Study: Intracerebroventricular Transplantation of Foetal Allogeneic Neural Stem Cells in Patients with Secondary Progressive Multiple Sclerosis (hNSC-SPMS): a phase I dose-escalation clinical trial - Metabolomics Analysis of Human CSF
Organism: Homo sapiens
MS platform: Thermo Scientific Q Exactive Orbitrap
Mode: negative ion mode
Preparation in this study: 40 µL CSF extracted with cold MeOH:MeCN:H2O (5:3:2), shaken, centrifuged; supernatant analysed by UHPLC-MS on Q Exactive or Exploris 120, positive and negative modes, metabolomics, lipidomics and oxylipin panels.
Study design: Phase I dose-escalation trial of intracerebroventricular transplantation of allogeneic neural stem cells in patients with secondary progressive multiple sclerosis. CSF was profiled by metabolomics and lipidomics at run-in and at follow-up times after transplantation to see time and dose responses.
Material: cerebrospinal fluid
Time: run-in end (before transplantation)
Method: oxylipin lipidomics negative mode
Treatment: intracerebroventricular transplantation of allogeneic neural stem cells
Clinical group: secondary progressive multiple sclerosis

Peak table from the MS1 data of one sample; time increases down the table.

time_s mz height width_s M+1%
232 213.1492 1.4e5 35 -
232 323.1842 4.7e4 3 -
232 284.5678 3.9e4 2 -
232 243.0179 3.7e4 3 -
232 329.0915 3.7e4 2 -
232 238.6772 3.0e4 7 -
232 467.2800 2.9e4 1 -
232 386.9524 2.8e4 2 -
232 433.0117 2.4e4 5 -
232 210.0660 2.2e4 3 -
232 361.0634 2.1e5 3 25
232 389.1794 1.4e5 2 23
232 317.0542 1.2e5 3 16
232 351.0345 5.8e4 3 23
232 357.0933 2.1e4 2 -
232 316.0570 1.8e5 3 -
232 223.1335 1.2e5 2 -
232 289.1058 9.0e4 2 -
232 433.2811 2.0e4 2 -
233 447.0643 1.3e5 6 35
233 327.2177 2.9e4 23 -
233 387.2865 2.5e5 2 18
233 197.1540 4.2e4 4 -
233 501.0517 2.4e4 6 -
233 241.1443 9.4e4 5 16
234 375.0245 1.8e5 4 29
234 357.0140 1.7e5 3 25
234 386.2914 4.4e4 2 -
234 127.0375 2.1e4 11 -
234 359.2441 2.1e4 2 -
234 285.1343 8.0e4 2 -
234 211.0606 7.7e4 2 -
234 421.1566 5.2e4 2 -
234 311.0630 5.1e4 2 -
234 487.2549 4.4e4 2 -
234 441.1719 3.7e4 2 -
234 353.1219 2.4e4 2 -
234 210.0710 2.3e4 2 -
235 343.1915 1.1e5 2 24
235 225.1493 4.9e4 9 -
235 181.1590 2.2e4 7 -
235 365.0346 2.5e5 2 22
235 302.0048 2.1e5 2 -
235 303.0025 1.4e5 2 -
235 427.0325 1.3e5 2 28
235 368.9933 1.0e5 2 -
235 437.0614 9.4e4 2 28
235 228.9658 7.4e4 2 -
235 481.0877 3.0e4 2 -
235 343.0527 2.5e4 5 -
235 347.0115 2.1e4 4 -
235 271.0132 2.1e4 4 -
235 224.0322 7.7e4 2 -
235 375.0599 5.9e4 2 -
235 249.1492 5.2e4 2 -
235 235.0073 2.5e4 2 -
236 150.9878 1.1e5 3 -
236 429.0466 3.0e4 3 -
236 431.0328 2.1e5 3 36
236 283.1552 1.3e5 2 -
236 435.0822 6.9e4 2 26
236 479.1083 4.4e4 2 -
237 282.9949 8.0e4 4 -
237 229.1441 6.4e4 6 -
237 302.0224 5.5e4 2 -
237 436.9700 4.8e4 2 41
237 335.0034 4.6e4 2 -
237 311.2228 4.1e4 21 -
237 337.0002 2.7e4 2 -
237 311.1863 2.6e4 2 -
237 527.0207 1.7e5 2 42
237 271.1916 1.3e5 2 14
237 266.1036 8.5e4 2 -
237 291.1099 3.1e4 2 -
237 161.0809 2.7e4 11 -
238 529.2056 7.4e4 2 31
238 283.1917 6.0e4 4 -
238 249.9781 3.7e4 9 -
238 358.9933 3.3e4 4 -
238 307.1911 1.0e5 3 18
238 321.1345 8.1e4 2 18
238 433.2810 2.2e4 3 -
238 269.2123 1.7e5 31 15
238 291.0160 1.1e5 2 -
238 320.1902 9.6e4 2 18
238 233.0281 7.6e4 2 -
238 391.2704 7.2e4 6 -
238 421.0302 6.7e4 3 30
238 133.0494 6.0e4 5 -
238 119.0337 5.5e4 11 -
238 376.0246 4.3e4 4 -
238 147.0651 3.1e4 11 -
238 487.1023 2.6e4 2 -
238 184.0971 2.1e4 11 -
239 177.0760 2.0e4 11 -
239 285.2073 2.8e5 2 18
240 267.1969 2.2e4 20 -
241 519.2237 1.2e5 2 26
241 447.3118 1.0e5 3 24
241 501.0517 3.2e4 2 -
